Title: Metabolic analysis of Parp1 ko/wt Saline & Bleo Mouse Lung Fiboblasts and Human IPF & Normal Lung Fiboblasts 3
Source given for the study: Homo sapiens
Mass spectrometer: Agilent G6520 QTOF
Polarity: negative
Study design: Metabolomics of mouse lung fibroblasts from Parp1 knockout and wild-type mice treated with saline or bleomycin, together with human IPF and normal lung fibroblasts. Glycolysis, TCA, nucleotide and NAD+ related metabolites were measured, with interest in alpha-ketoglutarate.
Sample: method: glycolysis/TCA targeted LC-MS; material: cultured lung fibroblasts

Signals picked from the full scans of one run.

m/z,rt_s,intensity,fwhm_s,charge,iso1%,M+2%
194.905,30,4.1e3,82,-,-,-
942.204,93,5.2e3,12,-,-,-
870.183,94,7.6e3,12,1,69,-
795.165,95,1.7e4,12,-,-,-
867.184,96,1.2e4,12,-,-,-
572.479,98,6.8e3,8,1,41,47
373.049,98,5.0e3,9,-,-,-
574.107,99,3.6e3,10,-,-,-
166.042,100,2.9e4,10,-,-,-
437.290,100,4.4e3,7,1,33,-
530.300,110,1.3e4,13,1,27,38
556.325,110,8.7e3,13,1,34,76
554.343,111,2.4e4,14,1,30,-
584.359,111,3.6e3,13,1,29,-
582.374,112,1.1e4,19,1,34,-
580.354,113,3.5e3,21,1,40,-
91.022,116,8.0e4,35,1,8,5
239.059,117,5.7e5,35,1,21,12
313.078,117,4.3e5,35,1,29,17
223.028,117,3.7e5,35,1,20,12
149.009,117,8.7e4,36,1,14,9
838.558,117,4.5e3,26,1,59,-
300.042,117,4.0e3,35,-,-,-
165.040,118,4.9e5,35,1,14,8
297.046,118,8.2e4,35,1,30,-
943.202,118,2.2e4,20,1,66,47
941.203,118,1.9e4,20,1,88,-
1017.221,118,1.5e4,14,1,68,47
866.586,118,1.2e4,19,1,52,-
1016.224,118,1.2e4,13,-,-,-
1015.222,118,1.1e4,16,-,-,-
1091.241,118,8.4e3,12,1,71,56
226.026,118,7.1e3,35,-,-,-
1089.241,118,6.1e3,12,1,107,-
317.074,118,5.0e3,35,-,-,-
790.559,119,1.1e5,18,1,47,-
816.572,119,4.3e4,19,1,48,-
840.573,119,3.4e4,19,1,51,45
868.606,119,2.1e4,17,1,55,-
864.574,119,1.7e4,18,1,56,-
788.543,119,6.8e3,26,-,-,-
1165.260,119,4.1e3,13,1,78,59
814.559,119,3.9e3,19,1,53,-
894.617,119,3.7e3,18,1,53,-
818.588,120,7.5e4,17,1,47,24
764.543,120,3.0e4,19,1,49,-
804.587,120,4.5e3,18,1,56,-
826.585,120,3.8e3,18,-,-,-
844.602,121,1.8e4,18,-,-,-
846.620,121,1.4e4,15,1,50,-
870.634,121,7.6e3,12,-,-,-
892.604,121,5.6e3,17,1,58,-
822.583,121,4.0e3,19,1,41,109
716.527,121,3.6e3,25,1,54,-
792.573,122,1.8e5,17,1,44,19
761.580,122,2.8e4,16,1,55,31
653.533,122,2.7e4,21,-,-,-
776.569,122,8.0e3,17,1,54,99
722.511,122,6.5e3,18,1,58,-
796.556,122,6.2e3,25,1,34,19
746.513,122,5.8e3,14,1,58,-
729.565,122,4.8e3,23,-,-,-
718.540,122,4.3e3,25,1,58,-
725.532,122,3.6e3,22,-,-,-
601.469,122,3.3e3,19,-,-,-
703.550,123,6.0e4,21,-,-,-
681.564,123,1.7e4,29,-,-,-
871.685,123,1.5e4,12,1,48,-
701.534,123,1.2e4,21,-,-,-
627.512,123,1.1e4,21,-,-,-
625.508,123,1.0e4,22,1,55,-
629.492,123,8.1e3,31,1,43,-
594.509,123,7.6e3,23,-,-,-
652.533,123,7.0e3,19,-,-,-
217.002,123,3.7e3,120,-,-,-
774.546,123,3.7e3,18,1,53,-
806.589,123,3.3e3,19,1,44,-
706.633,124,6.2e4,22,1,47,21
596.524,124,5.6e4,23,1,40,17
679.531,124,1.8e4,24,-,-,-
610.540,124,1.6e4,23,1,39,12
651.517,124,1.4e4,21,-,-,-
654.545,124,1.4e4,28,-,-,-
675.515,124,1.3e4,23,1,48,-
647.615,124,1.2e4,22,1,48,-
699.528,124,1.0e4,23,1,61,-
678.591,124,9.8e3,20,-,-,-
698.557,124,8.9e3,21,-,-,-
758.576,124,8.0e3,19,1,61,36
655.532,124,6.4e3,28,-,-,-
750.541,124,6.1e3,13,1,57,35
727.551,124,6.0e3,22,1,54,-
624.555,124,5.5e3,23,-,-,-
808.653,124,4.9e3,20,1,63,-
692.620,124,4.0e3,23,1,54,39
599.514,124,3.6e3,8,-,-,-
536.503,125,2.6e4,23,1,42,15
677.527,125,8.9e3,22,-,-,-
550.518,125,7.4e3,23,1,42,22
748.527,125,4.9e3,19,-,-,-
673.488,125,4.4e3,21,1,42,-
417.319,125,4.2e3,24,1,27,-
618.580,125,3.7e3,22,1,53,-
534.487,125,3.7e3,23,1,47,-
283.263,126,1.3e4,26,-,-,-
702.561,126,5.7e3,20,-,-,-
650.572,126,3.7e3,23,-,-,-
732.569,126,3.6e3,21,1,55,-
657.522,126,3.5e3,19,-,-,-
595.512,126,3.3e3,22,-,-,-
646.612,127,2.6e4,22,-,-,-
281.248,127,1.3e4,23,1,22,-
389.289,127,1.0e4,25,1,25,-
303.232,127,8.1e3,24,-,-,-
285.221,127,8.0e3,23,-,-,-
645.600,127,7.9e3,23,-,-,-
413.284,127,6.4e3,22,-,-,-
256.235,127,5.5e3,23,-,-,-
253.217,127,4.3e3,24,1,24,-
603.472,127,3.6e3,32,-,-,-
255.232,133,2.6e4,25,-,-,-
437.288,133,2.1e4,24,1,30,19
415.304,133,1.4e4,24,1,28,-
473.217,133,6.7e3,23,-,-,-
461.289,133,6.5e3,25,-,-,-
243.055,133,3.3e3,36,-,-,-
299.042,134,1.6e4,35,-,-,-
644.596,134,1.6e4,23,-,-,-
373.051,134,5.9e3,36,1,33,-
279.232,134,5.4e3,23,-,-,-
463.304,134,3.9e3,24,-,-,-
359.059,134,3.4e3,27,-,-,-
59.014,135,2.0e4,26,-,-,-
371.064,135,9.9e3,35,1,37,-
445.185,139,1.9e4,24,1,28,7
253.090,141,4.0e3,24,-,-,-
682.586,145,4.7e4,29,1,44,42
680.571,145,2.4e4,29,-,-,-
679.509,145,1.3e4,8,-,-,-
656.557,145,5.1e3,27,-,-,-
657.535,145,3.2e3,11,-,-,-
572.480,146,5.2e4,11,1,40,43
586.495,146,1.4e4,10,1,35,42
600.510,146,5.3e3,30,-,-,-
570.465,146,5.1e3,33,1,43,-
719.148,147,9.6e4,9,1,63,85
645.129,147,8.3e4,9,1,56,76
793.166,147,7.8e4,9,1,73,92
867.185,147,4.1e4,9,1,84,108
413.245,147,4.2e3,6,1,30,-
421.143,147,4.2e3,11,1,34,-
423.070,147,3.9e3,27,-,-,-
391.258,147,3.5e3,18,1,21,-
571.110,148,5.0e4,9,1,51,67
497.091,148,1.9e4,9,1,48,60
421.141,148,3.7e3,14,-,-,-
119.036,149,3.0e5,16,-,-,-
996.011,149,2.2e5,28,1,21,4
940.000,149,2.2e4,13,1,19,4
727.992,149,2.0e4,16,1,14,-
966.996,149,1.9e4,60,-,-,-
982.993,149,1.9e4,30,1,19,-
855.976,149,1.8e4,19,1,21,32
896.015,149,7.2e3,21,-,-,-
827.986,149,6.5e3,21,1,17,-
581.957,149,4.5e3,16,1,13,-
715.972,149,3.2e3,12,-,-,-
955.972,150,6.0e5,24,1,19,33
479.219,151,2.6e4,10,1,28,34
116.928,151,6.4e3,9,-,-,-
768.527,152,3.6e4,10,1,40,-
530.301,152,1.3e4,7,1,29,34
796.549,152,6.7e3,10,1,39,-
558.330,152,5.5e3,7,1,35,39
967.999,152,4.0e3,23,-,-,-
755.983,152,3.7e3,18,1,22,41
1005.968,152,3.4e3,27,1,28,-
121.031,153,1.5e4,6,1,10,-
554.344,154,3.5e4,6,1,29,-
123.044,154,3.0e4,6,1,8,-
229.086,154,2.5e4,7,1,15,-
153.055,154,1.5e4,10,1,9,-
409.309,154,9.8e3,6,1,33,-
199.076,154,6.6e3,7,-,-,-
596.524,154,5.7e3,8,1,47,23
233.154,154,5.6e3,6,-,-,-
578.341,154,4.4e3,6,-,-,-
704.607,154,3.6e3,7,1,52,-
770.521,155,2.2e4,12,1,50,-
259.097,155,2.2e4,11,1,18,-
761.559,155,1.9e4,11,-,-,-
582.375,155,1.3e4,7,1,34,14
800.558,155,8.9e3,9,1,50,-
804.581,155,8.8e3,13,1,47,37
798.546,155,7.1e3,9,1,52,-
706.633,155,5.6e3,20,1,49,-
842.582,155,3.4e3,9,-,-,-
774.543,156,3.3e5,10,1,45,-
772.528,156,2.4e5,10,1,48,-
790.540,156,2.3e5,12,1,46,-
